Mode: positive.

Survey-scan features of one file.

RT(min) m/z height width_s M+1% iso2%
15.00 507.233 5.6e2 26 27 -
15.00 337.148 2.5e2 4 - -
15.04 184.984 1.1e2 21 - -
15.10 308.280 1.4e2 2 30 -
15.11 111.524 1.6e2 43 - -
15.15 111.019 8.1e2 60 - -
15.15 140.996 8.7e1 30 - -
15.17 112.018 4.3e2 54 - -
15.17 112.520 9.0e1 41 - -
15.18 184.983 1.4e2 23 - -
15.19 139.989 2.0e2 51 - -
15.22 143.962 1.3e2 47 - -
15.25 100.512 2.1e2 46 - -
15.26 799.465 1.0e2 7 52 -
15.28 113.018 9.0e1 50 - -
15.30 141.983 1.1e2 17 - -
15.31 371.081 2.3e2 3 - -
15.31 582.167 9.5e1 3 - -
15.31 568.151 8.8e1 4 - -
15.31 554.139 8.8e1 3 - -
15.31 593.230 1.4e3 5 43 10
15.31 559.089 6.4e2 3 51 37
15.32 593.225 1.4e3 5 45 10
15.37 141.985 9.2e1 20 - -
15.41 334.293 1.1e2 4 - -
15.47 184.983 1.2e2 27 - -
15.60 564.506 9.1e1 55 - -
15.65 937.504 3.3e2 12 57 20
15.79 395.195 2.8e2 4 - -
15.80 552.508 9.1e1 16 - -
15.83 580.532 9.2e1 12 - -
15.87 606.547 9.5e1 2 - -
15.87 538.492 8.9e1 40 - -
15.89 580.537 1.0e2 19 - -
15.89 552.506 8.7e1 11 - -
15.91 578.519 1.1e2 60 - -
15.93 566.522 1.0e2 48 49 -
15.93 592.529 9.0e1 6 - -
15.93 606.551 8.8e1 13 54 -
15.96 284.277 8.5e2 6 - -
15.96 285.285 2.5e2 3 - -
16.00 594.556 8.7e1 2 - -
16.02 293.272 2.2e2 5 26 -
16.02 367.263 2.5e2 3 - -
16.03 311.292 1.2e3 5 20 -
16.03 222.143 1.1e2 4 - -
16.03 619.560 1.1e2 4 - -
16.03 620.570 1.0e2 3 - -
16.08 608.560 9.1e1 22 - -
16.08 594.551 9.0e1 8 - -
16.12 592.540 1.1e2 6 48 -
16.18 336.301 1.2e3 3 - -
16.18 337.309 4.5e2 4 - -
16.18 319.283 3.4e2 3 - -
16.18 290.198 1.1e2 3 - -
16.18 338.320 9.8e1 5 - -
16.19 566.517 8.8e1 15 - -
16.24 629.140 9.0e1 4 - -
16.25 633.100 7.8e2 3 57 45
16.25 566.522 8.9e1 5 - -
16.41 610.135 1.2e2 11 55 52
16.47 592.532 9.1e1 22 - -
16.51 101.075 1.5e2 69 - -
16.51 594.549 1.0e2 17 - -
16.52 324.310 1.9e2 4 - -
16.54 622.573 9.2e1 6 - -
16.64 804.488 1.1e2 4 - -
16.65 414.245 4.3e2 3 17 -
16.65 803.470 2.8e2 3 - -
16.65 149.023 1.8e2 3 8 -
16.66 413.236 1.3e3 4 - -
16.66 391.259 5.3e2 3 34 -
16.68 393.272 3.5e2 3 - -
16.78 536.127 1.1e2 6 - -
16.88 632.551 8.8e1 15 - -
16.92 620.552 8.9e1 4 - -
16.99 284.168 8.7e1 3 - -
17.00 675.618 4.3e3 3 48 14
17.00 338.857 1.8e3 4 - -
17.00 340.358 1.2e3 2 - -
17.00 339.114 1.1e3 2 - -
17.00 340.009 9.6e2 3 - -
17.00 338.755 9.1e2 3 - -
17.00 321.296 8.0e2 4 29 -
17.00 339.863 7.2e2 3 - -
17.00 340.762 6.6e2 3 - -
17.00 406.299 5.8e2 3 25 -
17.00 339.634 5.1e2 4 - -
17.00 340.148 3.5e2 3 - -
17.00 341.280 3.2e2 3 - -
17.00 338.988 2.4e2 3 - -
17.00 339.776 2.1e2 2 - -
17.00 339.494 2.0e2 3 - -
17.00 340.517 1.9e2 4 - -
17.00 360.306 1.8e2 5 33 -
17.00 697.598 1.8e2 3 - -
17.00 303.291 1.1e2 4 - -
17.00 341.519 1.0e2 3 - -
17.00 374.286 9.8e1 4 - -
17.01 266.161 2.7e2 6 20 -
17.01 228.188 2.7e2 5 18 -
17.01 678.620 1.5e2 4 - -
17.02 250.166 5.3e2 6 20 -
17.02 312.311 4.7e2 4 25 -
17.06 636.575 8.7e1 4 - -
17.07 618.547 9.8e1 8 - -
17.08 441.268 2.9e2 15 32 -
17.09 580.533 9.9e1 6 - -
17.10 763.452 2.1e2 6 - -
17.10 419.290 1.9e2 13 - -
17.11 750.459 7.4e2 6 52 18
17.11 685.378 4.5e2 6 56 14
17.11 764.471 3.9e2 6 50 -
17.11 708.455 1.8e2 4 57 15
17.11 663.399 1.7e2 6 55 -
17.11 742.439 9.5e1 5 62 -
17.11 650.590 9.0e1 5 - -
17.12 694.437 8.8e1 5 - -
17.13 646.565 9.4e1 6 - -
17.15 566.513 9.0e1 6 54 -
17.16 636.584 1.1e2 19 - -
17.17 606.541 1.2e2 25 - -
17.21 421.303 9.2e1 14 - -
17.22 608.560 1.3e2 30 - -
17.22 265.950 8.9e1 11 - -
17.23 644.553 9.2e1 18 - -
17.23 620.556 1.2e2 16 - -
17.23 638.598 8.9e1 7 - -
17.23 630.540 8.8e1 4 - -
17.25 578.518 1.0e2 40 - -
17.25 566.519 9.5e1 18 - -
17.25 648.587 9.3e1 12 - -
17.25 582.544 9.1e1 22 - -
17.26 632.555 1.1e2 27 - -
17.27 590.517 1.1e2 18 - -
17.27 596.557 1.0e2 5 - -
17.27 604.527 9.4e1 21 - -
17.28 580.528 1.0e2 5 - -
17.28 596.566 9.0e1 4 - -
17.30 634.572 1.2e2 17 - -
17.30 644.540 8.8e1 7 - -
17.32 621.386 4.1e2 15 35 -
17.33 646.574 1.0e2 11 57 -
17.34 592.530 1.2e2 30 - -
17.34 226.945 1.1e2 19 - -
17.34 620.558 1.2e2 15 - -
17.35 580.533 1.1e2 27 - -
17.35 604.534 8.9e1 8 - -
17.35 630.541 8.7e1 3 - -
17.36 622.572 1.2e2 37 - -
17.36 606.548 1.2e2 20 - -
17.36 624.580 8.7e1 7 - -
17.37 594.545 1.2e2 42 - -
17.39 636.584 1.1e2 14 - -
17.39 610.573 9.8e1 29 - -
17.39 646.565 1.0e2 7 - -
17.39 662.594 9.5e1 25 - -
17.41 622.390 1.6e2 9 - -
17.41 648.583 1.1e2 16 - -
17.41 618.539 9.8e1 25 - -
17.41 638.601 9.2e1 6 - -
17.43 650.597 1.1e2 22 - -
17.43 226.944 1.1e2 9 - -
17.43 616.518 8.8e1 12 - -
17.44 821.468 1.7e2 15 56 -
17.44 566.524 1.0e2 8 - -
17.44 596.557 9.3e1 9 - -
17.48 632.559 9.3e1 9 - -
17.49 101.075 9.1e1 24 - -
17.50 624.578 9.2e1 6 - -
17.51 566.516 9.7e1 15 - -
17.53 634.571 1.1e2 18 - -
17.53 552.504 9.2e1 48 - -
17.54 592.525 1.0e2 14 - -
17.54 604.526 9.3e1 14 - -
17.54 596.563 8.7e1 3 - -
17.55 648.581 1.1e2 8 - -
17.55 608.552 1.1e2 3 - -
17.55 650.603 9.1e1 3 51 -
17.56 636.590 1.1e2 6 - -
17.58 620.552 9.8e1 3 - -
17.59 664.613 8.8e1 4 - -
17.60 146.982 1.6e2 5 - -
17.61 144.982 3.1e2 5 - -
17.61 103.961 1.1e2 5 - -
17.61 610.563 9.0e1 6 - -
17.63 618.545 9.4e1 6 - -
17.68 430.887 2.9e2 12 - -
17.68 566.843 1.8e2 8 - -
17.68 838.762 1.5e2 9 - -
17.68 770.788 1.5e2 5 - -
17.69 702.806 1.8e2 11 - -
17.69 634.827 1.8e2 11 - -
17.69 362.906 1.6e2 11 - -
17.69 906.745 1.1e2 8 - -
17.70 226.944 3.7e2 12 - -
17.71 158.964 1.6e2 14 - -
17.71 974.725 9.4e1 10 - -
17.72 606.537 9.2e1 9 - -
17.72 648.585 9.1e1 3 - -
17.72 608.558 9.6e1 9 - -
17.73 620.558 9.2e1 5 - -
17.74 636.580 9.3e1 9 - -
17.75 594.547 9.9e1 5 56 -
17.76 636.589 9.4e1 5 - -
17.77 648.578 1.1e2 3 - -
17.77 622.572 1.0e2 6 62 -
17.77 650.597 9.1e1 14 - -
17.77 662.595 9.0e1 10 - -
17.78 646.565 9.2e1 9 - -
17.79 146.982 1.2e2 6 - -
17.81 449.761 2.4e2 2 - -
17.81 453.757 2.3e2 2 - -
17.81 486.782 1.3e2 2 - -
17.82 149.954 2.7e2 2 - -
17.82 140.996 2.3e2 2 - -
17.82 100.512 2.2e2 2 - -
17.82 303.870 1.2e2 4 - -
17.82 115.969 1.2e2 2 - -
17.82 102.035 1.0e2 2 - -
17.83 143.962 2.2e2 3 - -
17.83 223.981 1.3e2 4 - -
17.83 284.898 1.0e2 5 - -
17.83 243.875 2.1e2 4 - -
17.83 258.875 1.8e2 28 - -
17.83 282.899 1.2e2 7 - -
17.88 241.874 4.9e2 7 21 22
17.88 213.883 1.0e2 6 - -
17.88 313.798 9.6e1 4 - -
17.92 110.021 1.9e2 17 - -
17.93 158.959 4.4e2 20 - -
17.93 182.979 1.9e2 5 - -
17.93 128.954 1.8e2 20 - -
17.93 303.868 1.0e2 5 - -
17.95 154.990 1.8e2 16 - -
17.96 130.968 2.7e2 20 - -
17.98 111.977 1.1e2 17 - -
18.02 113.964 5.7e2 29 13 -
18.16 246.854 1.3e2 19 - -
18.19 141.957 6.2e2 49 - -
